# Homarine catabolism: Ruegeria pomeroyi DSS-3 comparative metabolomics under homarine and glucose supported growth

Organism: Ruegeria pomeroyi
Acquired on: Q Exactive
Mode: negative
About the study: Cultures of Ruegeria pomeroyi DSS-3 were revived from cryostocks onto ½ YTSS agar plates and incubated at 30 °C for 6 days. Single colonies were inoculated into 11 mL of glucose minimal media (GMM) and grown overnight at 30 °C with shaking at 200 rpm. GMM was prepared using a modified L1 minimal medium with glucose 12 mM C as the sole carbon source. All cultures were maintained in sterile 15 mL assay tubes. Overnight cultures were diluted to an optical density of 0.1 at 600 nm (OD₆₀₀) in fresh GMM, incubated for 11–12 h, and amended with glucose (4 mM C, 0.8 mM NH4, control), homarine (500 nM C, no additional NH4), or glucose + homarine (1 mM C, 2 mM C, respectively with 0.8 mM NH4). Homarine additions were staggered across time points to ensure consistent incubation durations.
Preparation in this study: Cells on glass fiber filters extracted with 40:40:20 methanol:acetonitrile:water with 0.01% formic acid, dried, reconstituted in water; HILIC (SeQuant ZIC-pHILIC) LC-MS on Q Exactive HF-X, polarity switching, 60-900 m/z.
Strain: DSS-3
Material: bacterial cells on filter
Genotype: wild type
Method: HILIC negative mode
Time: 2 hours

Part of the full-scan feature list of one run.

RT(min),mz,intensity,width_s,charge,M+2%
4.65,102.0549,1.3e5,71,-,-
4.65,226.8902,5.4e4,25,-,-
4.65,112.0141,4.9e4,10,-,-
4.65,157.0114,4.8e4,8,-,-
4.66,104.0242,5.0e4,17,-,-
4.66,146.0351,4.4e4,15,-,-
4.66,98.0349,4.0e4,12,-,-
4.68,61.0063,4.7e4,14,-,-
4.68,132.0193,3.6e4,13,-,-
4.70,87.0439,1.5e5,159,-,-
4.70,173.0459,4.8e4,10,-,-
4.70,61.0261,4.3e4,29,-,-
4.70,191.0933,3.8e4,5,-,-
4.71,160.0619,3.7e4,11,-,-
4.71,164.0458,3.5e4,8,-,-
4.73,61.0174,9.3e4,7,-,-
4.73,154.0865,8.8e4,147,-,-
4.73,69.0082,8.4e4,16,-,-
4.73,123.0666,6.2e4,13,-,-
4.73,329.0853,3.8e4,27,-,-
4.73,138.0298,3.7e4,10,-,-
4.75,85.9984,4.6e4,11,-,-
4.79,164.0648,9.5e4,48,-,-
4.82,332.8842,4.2e4,13,-,-
4.86,103.0389,2.6e5,61,-,-
4.87,96.0079,7.0e4,47,-,-
4.87,266.0897,4.7e4,29,-,-
4.89,117.9275,3.9e4,10,-,-
4.90,115.0025,3.8e4,11,-,-
4.92,234.9214,6.1e4,9,-,-
4.92,248.0799,5.5e4,31,-,-
4.92,116.0342,5.5e4,90,-,-
4.92,101.0232,4.7e4,36,-,-
4.92,61.0100,4.5e4,10,-,-
4.92,134.9721,4.5e4,8,-,-
4.92,117.0910,3.9e4,13,-,-
4.93,272.8834,4.5e4,7,-,-
4.93,85.0395,4.1e4,21,-,-
4.95,146.0237,3.9e4,8,-,-
4.97,114.9349,4.1e4,5,-,-
4.98,61.0021,1.4e5,8,-,-
4.98,135.0495,5.4e4,25,-,-
5.03,286.9120,3.9e4,19,-,-
5.04,84.0443,4.0e4,13,-,-
5.04,195.9054,3.5e4,12,-,-
5.06,136.0506,3.9e5,4,-,-
5.06,150.0664,3.5e5,4,-,-
5.06,122.0349,3.3e5,4,-,-
5.06,177.0775,3.1e5,4,-,-
5.06,162.0665,3.1e5,4,-,-
5.06,186.0779,3.1e5,4,-,-
5.06,200.0937,2.9e5,8,-,-
5.06,172.0622,2.8e5,5,-,-
5.06,133.0397,2.7e5,6,-,-
5.06,146.0714,2.6e5,4,-,-
5.06,124.0505,2.5e5,6,-,-
5.06,189.0775,2.5e5,4,-,-
5.06,144.0557,2.3e5,4,-,-
5.06,198.0780,2.2e5,4,-,-
5.06,173.0824,2.1e5,4,-,-
5.06,149.0459,2.1e5,4,-,-
5.06,138.0663,2.0e5,6,-,-
5.06,100.9449,1.9e5,28,-,-
5.06,119.0239,1.9e5,9,-,-
5.06,160.0508,1.8e5,5,-,-
5.06,174.0778,1.8e5,5,-,-
5.06,121.0397,1.8e5,5,-,-
5.06,161.0460,1.7e5,7,-,-
5.06,162.0777,1.6e5,5,-,-
5.06,90.0086,1.5e5,4,-,-
5.06,190.0729,1.5e5,3,-,-
5.06,134.0714,1.4e5,4,-,-
5.06,161.0825,1.3e5,4,-,-
5.06,204.0887,1.3e5,3,-,-
5.06,185.0825,1.3e5,8,-,-
5.06,158.0463,1.3e5,3,-,-
5.06,184.0622,1.2e5,8,-,-
5.06,173.0460,1.2e5,6,-,-
5.06,164.0458,1.1e5,7,-,-
5.06,89.0133,1.0e5,12,-,-
5.06,188.0927,9.4e4,5,-,-
5.06,164.0820,9.3e4,4,-,-
5.06,165.0775,7.9e4,9,-,-
5.06,123.0665,7.6e4,8,-,-
5.06,113.0345,6.9e4,8,-,-
5.06,110.0236,6.0e4,10,-,-
5.06,140.0456,4.9e4,22,-,-
5.06,139.0503,3.7e4,7,-,-
5.09,69.0082,8.0e4,13,-,-
5.09,84.0191,3.7e4,17,-,-
5.11,126.0298,4.3e4,26,-,-
5.12,214.0813,1.1e5,10,-,-
5.12,80.9156,4.9e4,33,-,-
5.14,370.8690,5.2e4,33,-,-
5.14,115.0389,4.2e4,15,-,-
5.14,346.9236,3.6e4,26,-,-
5.15,174.9613,5.1e4,45,-,-
5.15,62.9841,4.9e4,17,-,-
5.18,61.0007,2.3e5,28,-,-
5.18,93.0002,9.4e4,15,-,-
5.18,87.0188,3.8e4,19,-,-
5.18,312.8992,3.6e4,24,-,-
5.20,84.0272,5.5e4,40,-,-
5.20,79.9562,5.2e4,38,-,-
5.22,95.9830,7.7e4,30,-,-
5.23,61.0359,9.8e4,30,-,-
5.23,141.0005,7.1e4,24,-,-
5.23,157.0862,4.2e4,11,-,-
5.25,72.0079,5.0e4,19,-,-
5.29,61.0166,1.9e5,8,-,-
5.29,268.9462,6.8e4,9,-,-
5.29,114.9351,4.4e4,19,-,-
5.31,61.0177,1.5e5,11,-,-
5.31,89.0133,6.1e4,10,-,-
5.31,61.0053,3.7e4,13,-,-
5.33,311.1688,7.8e4,68,-,-
5.33,234.9214,3.8e4,7,-,-
5.34,110.0348,2.3e5,18,-,-
5.34,122.0349,2.2e5,8,-,-
5.34,111.0552,1.6e5,9,-,-
5.34,107.0239,1.5e5,8,-,-
5.34,135.0666,1.5e5,8,-,-
5.34,89.0232,1.5e5,59,-,-
5.34,98.0348,6.7e4,8,-,-
5.34,123.0666,6.2e4,9,-,-
5.34,201.0776,5.6e4,7,-,-
5.34,184.0621,5.3e4,8,-,-
5.34,107.0370,5.3e4,8,-,-
5.34,164.0457,5.0e4,11,-,-
5.34,151.0616,5.0e4,12,-,-
5.34,95.0602,4.1e4,8,-,-
5.36,66.0085,2.0e5,13,-,-
5.36,233.9239,6.0e4,65,-,-
5.36,76.9868,5.4e4,5,-,-
5.36,140.0456,5.2e4,9,-,-
5.36,132.0194,4.4e4,15,-,-
5.36,204.0889,4.3e4,7,-,-
5.37,165.0742,5.7e4,28,-,-
5.39,100.9449,1.9e5,113,-,-
5.39,95.0239,1.5e5,15,-,-
5.39,216.0887,6.9e4,8,-,-
5.39,190.0729,6.8e4,9,-,-
5.39,84.0191,6.8e4,7,-,-
5.39,202.0729,6.6e4,19,-,-
5.39,161.0459,6.5e4,8,-,-
5.39,160.0508,6.3e4,11,-,-
5.39,187.0619,6.0e4,23,-,-
5.39,133.0590,6.0e4,8,-,-
5.39,225.0891,5.6e4,11,-,-
5.39,165.0775,5.4e4,18,-,-
5.39,174.0666,5.2e4,8,-,-
5.39,108.0385,4.8e4,18,-,-
5.39,112.0395,4.0e4,5,-,-
5.39,118.0036,4.0e4,7,-,-
5.39,72.9919,3.9e4,7,-,-
5.40,186.0779,1.7e5,14,-,-
5.40,135.0554,6.1e4,13,-,-
5.40,146.0350,5.2e4,8,-,-
5.40,156.0558,4.5e4,8,-,-
5.40,228.0888,4.2e4,8,-,-
5.40,250.1449,3.8e4,12,-,-
5.42,185.0823,3.9e4,8,-,-
5.45,292.8916,1.4e5,46,-,-
5.45,78.9657,1.3e5,212,-,-
5.45,139.0502,4.0e4,11,-,-
5.45,366.0355,3.8e4,8,-,-
5.45,157.0115,3.8e4,9,-,-
5.47,61.0167,1.6e5,9,-,-
5.47,238.1277,6.4e4,23,-,-
5.47,294.1797,4.3e4,14,-,-
5.47,115.0390,3.8e4,14,-,-
5.47,206.1625,3.8e4,13,-,-
5.55,172.1211,5.2e4,30,-,-
5.55,61.0043,3.9e4,8,-,-
5.55,117.9275,3.9e4,35,-,-
5.56,146.0239,4.7e4,8,-,-
5.58,135.9700,4.3e4,23,-,-
5.58,332.8840,4.1e4,14,-,-
5.59,80.9639,4.1e5,9,-,-
5.59,234.9215,4.9e4,17,-,-
5.59,126.0298,4.8e4,11,-,-
5.62,93.0334,1.8e5,73,-,-
5.62,210.0590,1.2e5,29,-,-
5.64,107.0433,2.4e5,9,-,-
5.64,119.0240,6.4e4,13,-,-
5.64,89.0133,5.8e4,11,-,-
5.64,146.0351,4.5e4,5,-,-
5.64,158.0462,3.8e4,5,-,-
5.66,66.0085,1.8e5,8,-,-
5.66,202.0728,6.5e4,9,-,-
5.66,93.0001,3.9e4,12,-,-
5.67,87.0076,5.5e4,39,-,-
5.67,174.0777,5.4e4,16,-,-
5.67,160.0508,5.4e4,11,-,-
5.67,98.0347,5.2e4,10,-,-
5.67,94.0286,5.2e4,9,-,-
5.67,128.0091,4.5e4,24,-,-
5.67,114.9347,3.8e4,5,-,-
5.70,473.2827,1.1e5,134,-,-
5.70,92.0493,7.4e4,45,-,-
